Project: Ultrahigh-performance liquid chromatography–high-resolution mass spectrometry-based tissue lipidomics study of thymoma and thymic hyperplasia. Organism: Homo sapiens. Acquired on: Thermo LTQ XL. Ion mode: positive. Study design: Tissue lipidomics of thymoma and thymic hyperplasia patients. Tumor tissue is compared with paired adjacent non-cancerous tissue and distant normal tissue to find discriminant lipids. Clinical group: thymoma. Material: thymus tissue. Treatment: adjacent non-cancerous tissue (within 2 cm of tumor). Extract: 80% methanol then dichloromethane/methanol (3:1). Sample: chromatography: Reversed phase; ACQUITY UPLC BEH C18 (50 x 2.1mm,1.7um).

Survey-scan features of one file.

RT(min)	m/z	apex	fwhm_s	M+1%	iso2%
14.74	980.791	5.4e3	19	-	-
14.75	959.808	2.3e4	16	-	-
14.75	907.698	1.6e4	11	54	-
14.75	710.516	8.1e3	28	-	-
14.77	956.790	3.9e4	21	63	-
14.77	933.714	1.7e4	17	78	-
14.77	630.615	9.6e3	6	-	-
14.77	180.102	6.2e3	70	-	-
14.78	902.744	6.8e4	17	52	6
14.78	784.621	2.1e4	11	61	-
14.78	803.701	1.5e4	7	52	-
14.78	429.558	6.7e3	7	-	-
14.78	764.573	6.4e3	38	-	-
14.80	818.661	1.5e4	11	83	42
14.80	694.689	1.1e4	16	-	-
14.80	199.982	7.1e3	8	-	-
14.80	920.711	5.7e3	8	-	-
14.80	952.757	5.7e3	40	-	-
14.80	1053.949	5.7e3	12	86	-
14.80	445.399	5.4e3	32	-	-
14.81	951.703	9.9e3	22	67	-
14.81	738.623	9.0e3	36	-	-
14.81	947.772	7.0e3	20	-	-
14.81	385.339	5.7e3	28	-	-
14.83	974.748	3.4e4	7	47	21
14.83	816.674	3.4e4	8	-	-
14.83	844.677	2.5e4	14	59	27
14.83	894.692	1.8e4	7	59	-
14.83	663.452	1.7e4	35	-	-
14.83	827.677	1.2e4	6	85	-
14.83	949.688	1.1e4	14	60	-
14.83	948.785	1.1e4	42	-	-
14.83	682.486	1.1e4	50	-	-
14.83	871.696	9.8e3	17	35	-
14.83	721.643	8.6e3	37	-	-
14.83	772.272	8.2e3	25	-	-
14.83	273.494	7.5e3	9	-	-
14.83	385.342	7.0e3	13	-	-
14.85	885.662	4.1e4	9	54	13
14.85	199.985	1.5e4	22	-	-
14.85	203.928	1.4e4	10	-	-
14.85	853.653	1.2e4	6	62	-
14.85	953.649	1.1e4	8	-	-
14.85	899.652	1.1e4	8	-	-
14.85	828.692	1.1e4	10	-	-
14.85	880.714	1.0e4	9	60	-
14.85	920.753	9.4e3	33	-	-
14.85	765.642	9.2e3	17	-	-
14.85	923.671	8.1e3	15	73	-
14.85	799.937	7.0e3	40	-	-
14.85	1019.643	6.7e3	18	-	-
14.85	604.602	6.6e3	9	-	-
14.85	204.179	6.2e3	12	-	-
14.85	618.569	5.8e3	4	-	-
14.85	661.536	5.4e3	8	-	-
14.85	686.585	5.4e3	8	-	-
14.86	670.610	1.7e4	13	-	-
14.86	198.111	1.6e4	29	-	-
14.86	630.619	1.2e4	10	-	-
14.86	816.779	1.1e4	6	-	-
14.86	644.595	7.1e3	5	-	-
14.86	966.510	6.3e3	5	-	-
14.88	656.582	6.8e4	8	42	7
14.88	736.644	6.4e4	10	50	11
14.88	815.667	5.0e4	8	-	-
14.88	815.744	3.3e4	14	58	-
14.88	693.685	2.0e4	16	-	-
14.88	815.632	1.8e4	8	-	-
14.88	703.525	1.2e4	8	-	-
14.88	815.764	1.2e4	17	69	-
14.88	815.579	1.1e4	9	58	-
14.88	815.820	9.2e3	7	-	-
14.88	896.711	7.8e3	14	-	-
14.88	427.326	7.6e3	13	-	-
14.88	429.390	7.1e3	10	-	-
14.88	815.839	6.4e3	7	-	-
14.88	817.669	6.3e3	10	-	-
14.89	762.660	1.6e4	9	49	-
14.89	713.568	1.4e4	7	49	-
14.89	729.542	1.1e4	8	70	-
14.89	1031.967	7.6e3	12	77	-
14.89	781.637	7.3e3	40	-	-
14.89	121.120	6.8e3	6	-	-
14.89	954.653	5.3e3	11	-	-
14.89	429.366	5.2e3	33	-	-
14.91	734.629	6.3e4	8	44	-
14.91	384.336	2.2e4	17	-	-
14.91	687.552	1.9e4	7	-	-
14.91	858.717	8.6e3	18	77	-
14.91	671.614	7.8e3	16	-	-
14.91	631.619	7.4e3	14	-	-
14.91	726.623	7.0e3	21	-	-
14.91	808.702	6.8e3	23	-	-
14.91	828.646	6.8e3	13	-	-
14.91	949.789	6.2e3	60	-	-
14.91	773.272	6.2e3	34	52	-
14.91	883.675	5.9e3	25	-	-
14.91	877.730	5.2e3	20	-	-
14.92	760.643	1.5e4	12	-	-
14.92	885.736	1.2e4	17	-	-
14.92	630.614	9.3e3	8	-	-
14.92	780.670	8.6e3	19	-	-
14.92	242.175	8.0e3	44	-	-
14.92	922.769	8.0e3	20	-	-
14.92	704.529	6.3e3	8	-	-
14.92	754.655	5.9e3	28	-	-
14.92	565.566	5.8e3	60	-	-
14.92	891.704	5.5e3	8	-	-
14.92	982.805	5.3e3	14	-	-
14.94	482.953	2.8e4	8	80	-
14.94	870.692	1.7e4	16	-	-
14.96	384.373	8.8e3	7	-	-
14.96	429.423	7.5e3	7	-	-
14.96	816.765	5.3e3	8	-	-
14.97	802.632	4.9e4	7	36	10
14.97	884.732	2.0e4	12	-	-
14.97	907.259	1.7e4	7	60	-
14.97	912.733	6.8e3	19	-	-
14.97	385.339	6.3e3	22	-	-
14.97	852.645	5.9e3	5	-	-
14.99	906.257	1.7e4	7	-	-
14.99	915.703	1.2e4	16	59	-
14.99	897.713	5.4e3	12	-	-
15.00	536.576	5.7e4	7	27	-
15.00	794.686	1.2e4	23	-	-
15.00	199.990	1.1e4	7	-	-
15.00	834.679	9.5e3	9	36	-
15.00	599.579	7.0e3	31	-	-
15.00	429.543	6.5e3	6	-	-
15.00	931.679	5.8e3	13	68	-
15.00	923.771	5.3e3	27	-	-
15.02	620.633	4.4e4	8	32	-
15.02	938.778	2.7e4	16	56	-
15.02	815.633	9.9e3	6	-	-
15.02	384.325	9.7e3	10	-	-
15.05	781.674	5.3e3	41	-	-
15.07	818.718	3.8e4	10	26	-
15.07	198.113	1.5e4	12	-	-
15.07	880.758	8.2e3	22	-	-
15.07	799.947	5.9e3	14	-	-
15.08	937.745	1.2e4	20	-	-
15.08	696.612	5.7e3	13	-	-
15.10	874.651	1.3e4	13	44	-
15.10	199.987	9.0e3	9	-	-
15.10	384.380	5.2e3	11	-	-
15.12	906.775	5.3e4	19	55	16
15.12	596.596	7.3e3	18	-	-
15.12	273.494	6.2e3	16	-	-
15.13	636.627	1.8e4	7	48	-
15.13	384.337	1.5e4	5	-	-
15.13	786.658	9.7e3	16	-	-
15.13	927.703	6.1e3	17	-	-
15.13	428.338	6.0e3	6	-	-
15.15	829.715	6.3e4	10	50	-
15.15	831.701	1.0e4	14	-	-
15.15	857.717	1.0e4	17	-	-
15.15	878.743	9.7e3	23	-	-
15.15	152.070	7.5e3	18	-	-
15.15	114.091	7.2e3	12	-	-
15.15	938.747	7.1e3	21	-	-
15.16	904.759	6.5e4	14	-	-
15.16	795.689	6.8e3	18	-	-
15.16	820.701	5.2e3	37	-	-
15.18	960.821	2.2e4	17	62	23
15.18	880.714	1.8e4	12	59	-
15.18	860.732	1.7e4	35	-	-
15.18	936.733	9.2e3	16	-	-
15.18	906.742	5.2e3	4	-	-
15.20	909.713	1.9e4	14	44	-
15.20	804.682	1.6e4	9	-	-
15.20	198.117	1.4e4	7	-	-
15.20	429.416	1.2e4	29	-	-
15.20	238.095	9.8e3	92	-	-
15.20	338.327	9.6e3	23	-	-
15.20	925.687	8.0e3	14	59	-
15.20	812.652	7.4e3	18	-	-
15.20	953.719	7.0e3	16	64	-
15.20	334.112	6.4e3	31	-	-
15.21	170.066	4.8e4	128	10	-
15.21	905.762	3.6e4	17	-	-
15.21	958.806	3.1e4	15	61	-
15.21	908.791	1.1e4	23	60	-
15.21	786.635	1.0e4	13	63	-
15.21	951.703	1.0e4	16	55	-
15.21	879.744	6.7e3	35	-	-
15.23	813.655	6.4e3	17	-	-
15.23	100.112	5.8e3	55	-	-
15.23	882.731	5.5e3	14	59	-
15.24	642.602	2.7e4	42	40	-
15.24	856.714	1.8e4	17	-	-
15.24	647.557	9.3e3	28	-	-
15.26	608.632	7.6e3	7	-	-
15.28	861.735	9.6e3	35	-	-
15.28	384.367	9.5e3	24	-	-
15.28	679.706	8.5e3	9	65	-
15.29	846.290	1.3e4	23	65	-
15.29	919.748	5.5e3	12	-	-
15.31	684.613	4.7e4	16	42	9
15.31	104.070	1.1e4	67	-	-
15.33	738.660	6.5e4	8	35	9
